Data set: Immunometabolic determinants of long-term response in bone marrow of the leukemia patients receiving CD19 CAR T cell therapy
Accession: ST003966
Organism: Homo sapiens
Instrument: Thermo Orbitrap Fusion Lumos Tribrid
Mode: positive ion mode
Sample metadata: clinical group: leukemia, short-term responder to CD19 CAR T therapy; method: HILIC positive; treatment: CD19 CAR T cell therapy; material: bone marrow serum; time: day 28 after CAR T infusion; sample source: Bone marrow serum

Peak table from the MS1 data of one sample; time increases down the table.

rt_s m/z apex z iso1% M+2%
133 102.0549 2.2e5 - - -
133 221.1367 1.9e5 - - -
133 308.1437 1.3e6 - - -
133 147.0764 9.6e5 - - -
133 172.0969 2.6e5 - - -
134 86.0600 1.2e6 - - -
134 276.0979 6.8e5 - - -
134 360.1357 2.5e5 - - -
134 178.2877 1.2e6 - - -
134 111.0553 5.9e5 - - -
134 788.6104 5.4e5 - - -
134 84.0807 4.0e5 - - -
134 208.1543 2.4e5 - - -
134 197.1284 1.7e5 - - -
135 151.0615 2.7e5 - - -
135 90.5387 2.3e5 - - -
135 152.0473 2.2e5 - - -
135 286.0978 2.1e5 - - -
136 261.1034 6.0e5 - - -
136 90.5370 2.9e5 - - -
136 147.0634 2.3e5 - - -
136 424.3628 2.1e5 - - -
136 124.0869 1.8e6 - - -
136 217.1047 5.4e5 - - -
136 261.1600 4.1e5 - - -
136 160.9649 2.5e5 - - -
136 367.2374 1.8e5 - - -
136 219.0897 1.6e5 - - -
137 362.1244 8.7e5 - - -
137 362.1725 7.9e5 - - -
137 208.1696 4.3e5 - - -
137 157.0608 3.1e5 - - -
137 376.1298 1.9e5 - - -
137 254.0595 1.9e5 - - -
137 137.0790 1.9e5 - - -
137 102.1277 1.5e6 - - -
137 97.0760 8.8e5 - - -
137 319.1648 7.2e5 - - -
137 280.2637 1.7e5 - - -
138 348.1354 1.9e5 - - -
139 378.1459 6.7e5 - - -
139 150.0583 7.7e5 - - -
139 81.0447 5.9e5 - - -
139 392.1255 2.6e5 - - -
139 398.3265 2.3e5 - - -
139 362.1930 2.2e5 - - -
140 264.1761 2.0e5 - - -
140 279.0776 1.9e5 - - -
140 491.2835 1.9e5 - - -
140 324.1806 7.5e5 - - -
140 248.0095 3.4e5 - - -
140 233.9935 2.9e5 - - -
140 196.1445 2.5e5 - - -
140 272.1857 1.9e5 - - -
140 214.1801 1.7e5 - - -
141 219.0958 1.6e6 - - -
141 211.0044 2.7e5 - - -
141 261.1309 2.6e5 - - -
142 271.0255 1.2e6 1 14 -
142 324.2173 1.8e5 - - -
142 581.2393 1.8e5 - - -
143 225.1346 1.9e5 - - -
143 163.1481 1.7e5 - - -
143 113.0457 1.8e5 - - -
143 757.5567 1.7e5 - - -
144 170.0712 7.9e5 1 12 -
144 178.2870 6.9e5 - - -
144 300.2171 2.8e5 - - -
144 116.0706 2.7e5 - - -
144 173.1325 2.5e5 - - -
144 246.1523 2.4e5 - - -
144 247.0256 2.1e5 - - -
144 168.9825 2.0e5 - - -
144 270.2427 1.8e5 - - -
145 258.2064 3.3e5 - - -
145 756.5532 3.1e5 - - -
145 396.1114 2.0e5 - - -
145 282.2792 1.9e5 - - -
145 228.1960 1.4e6 1 19 -
145 253.1046 7.1e5 1 21 -
145 229.9989 6.2e5 - - -
146 338.3418 6.9e5 1 26 -
146 121.0720 6.8e5 - - -
146 732.5533 3.8e5 - - -
146 506.2746 2.1e5 - - -
146 288.0371 1.8e5 - - -
147 219.0570 4.2e5 - - -
148 302.1501 3.3e5 - - -
148 178.2898 7.1e5 - - -
149 285.1234 1.7e5 - - -
150 156.1383 2.9e5 - - -
150 203.0620 4.9e5 1 16 -
150 338.1577 3.7e5 - - -
150 264.1739 3.1e5 - - -
150 172.1332 2.5e5 - - -
150 394.3527 2.2e5 - - -
151 102.1277 1.6e6 - - -
151 212.1182 5.4e5 - - -
151 276.1958 2.6e5 - - -
151 214.1438 2.1e5 - - -
151 436.2693 1.8e5 - - -
151 125.0709 1.2e6 - - -
151 380.1678 5.9e5 - - -
151 296.1317 2.4e5 - - -
151 461.2071 2.1e5 - - -
151 272.1503 2.0e5 - - -
151 109.0760 2.0e5 - - -
151 313.1183 1.7e5 - - -
151 84.0637 1.7e5 - - -
151 733.5571 1.6e5 - - -
152 229.0038 1.1e6 - - -
152 148.0393 8.1e5 - - -
152 280.1366 6.6e5 - - -
152 186.1125 6.5e5 - - -
152 490.2800 5.4e5 - - -
152 205.1335 2.9e5 - - -
152 191.1431 2.5e5 - - -
152 572.3705 2.1e5 - - -
152 129.1022 1.7e5 - - -
152 181.1587 1.7e5 - - -
152 173.0710 1.5e6 - - -
152 277.1295 1.3e6 1 11 -
152 97.0760 9.4e5 - - -
152 267.1424 2.5e5 - - -
152 133.0760 2.1e5 - - -
152 333.1445 1.8e5 - - -
152 496.4195 1.8e5 - - -
153 446.1809 2.8e5 - - -
153 113.0345 2.7e5 - - -
153 250.0253 2.7e5 - - -
153 186.9946 2.5e5 - - -
153 250.1438 1.8e5 - - -
153 137.0791 1.7e5 - - -
154 271.0145 3.9e5 - - -
154 178.2874 8.2e5 - - -
154 452.3947 1.7e5 - - -
155 114.0913 9.8e5 - - -
155 481.3484 2.5e5 - - -
155 478.3291 2.3e5 - - -
155 526.2924 1.7e5 - - -
155 550.6288 1.7e5 - - -
155 520.2540 1.7e5 - - -
155 102.1277 1.9e6 - - -
155 135.0440 2.4e5 - - -
155 130.0863 2.3e5 - - -
156 234.1489 2.0e5 - - -
156 111.0804 1.7e5 - - -
156 107.0491 1.3e6 - - -
156 97.0396 3.4e5 - - -
156 158.0600 2.9e5 - - -
156 363.1805 1.7e5 - - -
157 161.0709 2.9e5 - - -
157 177.0659 7.4e5 - - -
157 480.3447 7.3e5 - - -
157 175.0502 6.3e5 - - -
157 262.1439 6.2e5 - - -
157 132.0443 4.4e5 - - -
157 174.0744 1.9e5 - - -
157 310.2014 1.8e5 - - -
157 290.2692 1.7e5 - - -
158 167.0928 3.4e5 - - -
158 664.4571 2.2e5 - - -
158 519.3260 1.8e5 - - -
158 534.2572 1.8e5 - - -
158 109.0648 1.7e5 - - -
158 429.1830 1.7e5 - - -
159 114.0913 1.1e6 - - -
159 241.0933 3.1e5 - - -
159 308.2797 2.2e5 - - -
159 213.1134 2.2e5 - - -
159 227.1836 2.2e5 - - -
159 139.0502 3.3e5 - - -
159 176.0900 2.8e5 - - -
159 496.3826 2.6e5 - - -
159 150.0994 1.7e5 - - -
160 125.0709 1.3e6 - - -
160 253.0214 3.1e5 - - -
160 792.5898 4.8e5 - - -
160 162.0550 2.2e5 - - -
160 176.0819 1.8e5 - - -
160 161.0921 1.7e5 - - -
161 121.0396 2.9e5 - - -
161 122.0712 2.7e5 - - -
162 199.1804 1.7e5 - - -
162 767.5774 5.0e5 - - -
162 104.9922 3.8e5 - - -
162 793.5933 2.6e5 - - -
162 158.9640 1.7e5 - - -
164 114.0913 8.6e5 - - -
164 766.5741 9.2e5 - - -
165 107.0491 1.4e6 - - -
165 125.0709 1.3e6 - - -
165 228.2324 3.5e5 - - -
165 245.0954 2.3e5 - - -
165 198.1488 2.1e5 - - -
165 178.1227 1.7e5 - - -
166 181.0972 2.1e5 - - -
167 83.0603 1.9e6 - - -
167 114.0913 7.9e5 - - -
167 264.1759 2.5e5 - - -
168 107.0491 1.4e6 - - -
168 125.0709 1.1e6 - - -
168 162.0662 1.7e5 - - -
169 86.0600 5.5e5 - - -
169 797.6239 4.1e5 - - -
169 527.3801 1.8e5 - - -
173 264.1761 2.7e5 - - -
173 299.1620 1.8e5 - - -
174 796.5840 5.2e5 1 44 -
174 186.9953 3.2e5 - - -
175 107.0491 1.8e6 - - -
175 86.9537 3.2e5 - - -
176 178.2875 9.5e5 - - -
176 770.6030 6.7e5 - - -
176 178.2895 1.2e6 - - -
176 114.0913 8.6e5 - - -
176 153.1386 1.7e5 - - -
177 178.0710 3.8e5 - - -
177 794.5678 1.7e5 - - -
177 199.1805 1.7e5 - - -
177 742.5747 4.1e5 - - -
177 102.0913 3.7e5 - - -
177 338.3420 1.8e5 - - -
177 242.2845 1.8e5 - - -
178 125.0709 1.2e6 - - -
178 272.1858 2.1e5 - - -
178 87.0651 1.8e5 - - -
180 86.9519 5.9e5 - - -
180 798.5993 3.3e5 - - -
180 87.0634 2.9e5 - - -
180 743.5783 2.5e5 - - -
180 771.6084 2.2e5 - - -
180 296.1708 2.0e5 - - -
181 125.0708 1.1e6 1 9 -
181 372.3108 2.2e5 - - -
181 120.1019 2.1e5 - - -
181 769.5571 1.9e5 - - -
181 152.0706 1.9e5 - - -
182 357.0864 3.8e5 - - -
182 251.0776 1.8e5 - - -
182 108.0525 1.8e5 - - -
183 496.3827 2.6e5 - - -
183 87.2875 2.0e5 - - -
183 197.1282 1.9e5 - - -
184 87.3999 2.3e5 - - -
184 424.3638 1.8e5 - - -
184 478.3278 2.8e5 - - -
185 87.1759 4.5e5 - - -
185 755.5414 2.9e5 - - -
185 87.4015 1.8e5 - - -
185 87.2889 1.8e5 - - -
185 87.5116 1.7e5 - - -
185 191.1430 1.7e5 - - -
186 87.1776 2.5e5 - - -
186 771.5714 2.1e5 - - -
186 232.0640 1.9e5 - - -
186 200.9966 1.8e5 - - -
186 178.2890 1.7e6 - - -
186 754.5379 4.3e5 - - -
186 746.6055 3.3e5 - - -
186 745.5929 2.3e5 - - -
187 772.5842 8.7e5 1 50 -
187 774.5976 3.7e5 1 55 -
187 300.2019 2.1e5 - - -
187 84.5092 1.9e5 - - -
188 770.5682 3.6e5 - - -
188 438.3790 3.0e5 - - -
188 242.2846 1.8e5 - - -
188 97.0648 1.8e5 - - -
188 142.0611 4.9e5 - - -
189 762.5906 1.7e6 1 25 -
190 144.9822 1.2e6 - - -
190 80.1309 4.9e5 - - -
190 744.5899 4.5e5 - - -
190 107.0855 1.8e5 - - -
191 747.6089 1.8e5 - - -
192 84.2853 1.6e6 - - -
192 84.2869 7.7e5 - - -
192 84.3967 5.9e5 - - -
192 329.1133 4.4e5 - - -
192 84.6209 1.8e5 - - -
192 119.0855 1.7e5 - - -
193 92.0369 2.5e5 - - -
193 98.9841 3.9e5 - - -
194 125.0709 1.4e6 - - -
194 575.2558 2.7e5 - - -
194 242.2843 1.8e5 - - -
194 757.5570 1.6e6 - - -
194 84.3984 2.5e5 - - -
194 300.2018 2.5e5 - - -
194 84.5107 2.1e5 - - -
194 548.3693 1.9e5 - - -
194 72.0808 1.8e5 - - -
195 114.0913 9.3e5 - - -
195 746.5685 4.4e5 1 59 -
195 214.9875 1.9e5 - - -
196 222.1490 1.7e5 - - -
197 235.1190 3.0e5 - - -
197 191.0703 2.4e5 - - -
198 744.5534 8.6e5 1 43 -
198 280.2635 1.9e5 - - -
199 178.2878 1.2e6 - - -
199 149.0709 8.2e5 - - -
199 485.2581 1.7e5 - - -
200 175.0502 2.8e5 - - -
200 268.9985 2.3e5 - - -
200 342.2639 1.9e5 - - -
200 81.0447 6.6e5 - - -
200 207.1239 2.4e5 - - -
200 313.1183 1.9e5 - - -
201 114.0913 1.3e6 - - -
201 173.0710 9.0e5 - - -
201 149.0709 7.8e5 - - -
201 731.5413 6.2e5 - - -
201 735.5715 2.8e5 - - -
201 461.2072 2.1e5 - - -
201 310.2015 2.0e5 - - -
201 107.0855 1.9e5 - - -
202 135.0440 2.2e5 - - -
202 196.1261 1.7e5 - - -
203 90.0008 2.2e5 - - -
203 151.0614 1.3e6 - - -
203 248.2221 7.4e5 1 18 -
203 704.5224 2.2e5 - - -
203 142.1227 1.7e5 - - -
204 730.5381 1.4e6 - - -
204 97.0760 8.8e5 - - -
204 100.0756 5.9e5 - - -
204 768.5529 5.2e5 1 42 -
204 568.3394 3.6e5 - - -
204 264.1728 3.3e5 - - -
204 218.1541 2.7e5 - - -
204 109.1012 2.6e5 - - -
204 424.3636 2.3e5 - - -
204 701.5596 2.0e5 - - -
204 222.1126 4.2e5 - - -
204 106.0862 3.3e5 - - -
204 274.2741 2.9e5 - - -
204 169.0971 2.4e5 - - -
204 765.5258 1.8e5 - - -
205 144.9821 1.0e6 - - -
205 139.1230 9.5e5 - - -
205 178.2906 7.3e5 - - -
205 95.0855 3.1e5 - - -
205 496.3745 2.9e5 - - -
205 173.1325 1.9e5 - - -
205 133.0760 1.7e5 - - -
205 150.0994 1.7e5 - - -
205 137.0458 5.6e5 - - -
205 262.1439 5.4e5 - - -
205 370.2952 4.3e5 - - -
205 148.0968 4.0e5 - - -
205 481.3484 2.7e5 - - -
205 338.1576 2.6e5 - - -
205 234.1491 1.9e5 - - -
206 112.0757 5.4e5 - - -
206 264.1761 4.2e5 - - -
206 766.5368 4.1e5 1 48 -
206 148.0604 4.0e5 - - -
206 706.5376 3.7e5 - - -
206 508.3396 3.0e5 - - -
206 368.2794 2.3e5 - - -
206 482.4052 2.2e5 - - -
206 338.3419 2.2e5 - - -
206 509.3791 2.0e5 - - -
206 152.0473 2.0e5 - - -
206 211.1693 1.6e5 - - -
207 484.2541 5.9e5 - - -
207 250.0253 2.8e5 - - -
207 292.1182 2.3e5 - - -
207 87.0440 2.1e5 - - -
208 238.1439 1.1e6 - - -
208 253.1046 5.1e5 - - -
208 209.1536 4.8e5 - - -
208 764.5220 4.6e5 - - -
208 740.5221 4.4e5 - - -
208 186.1125 4.4e5 - - -
208 344.2279 2.2e5 - - -
208 503.2961 2.7e5 - - -
208 152.0706 2.5e5 - - -
209 97.0760 7.9e5 - - -
209 115.1229 1.7e5 - - -
209 125.0709 1.6e6 - - -
209 86.0600 8.2e5 - - -
209 548.3690 2.1e5 - - -
209 330.2640 1.8e5 - - -
209 496.2849 1.7e5 - - -
209 294.2065 1.7e5 - - -
210 289.2570 2.9e5 - - -
210 286.0979 2.0e5 - - -
210 707.5417 1.7e5 - - -
211 267.1422 2.4e5 - - -
211 205.1336 2.3e5 - - -
211 290.2691 2.1e5 - - -
211 527.3800 1.9e5 - - -
211 265.1562 1.8e5 - - -
211 741.5253 2.5e5 - - -
211 146.0601 2.2e5 - - -
212 179.1180 2.5e5 - - -
212 198.1489 2.2e5 - - -
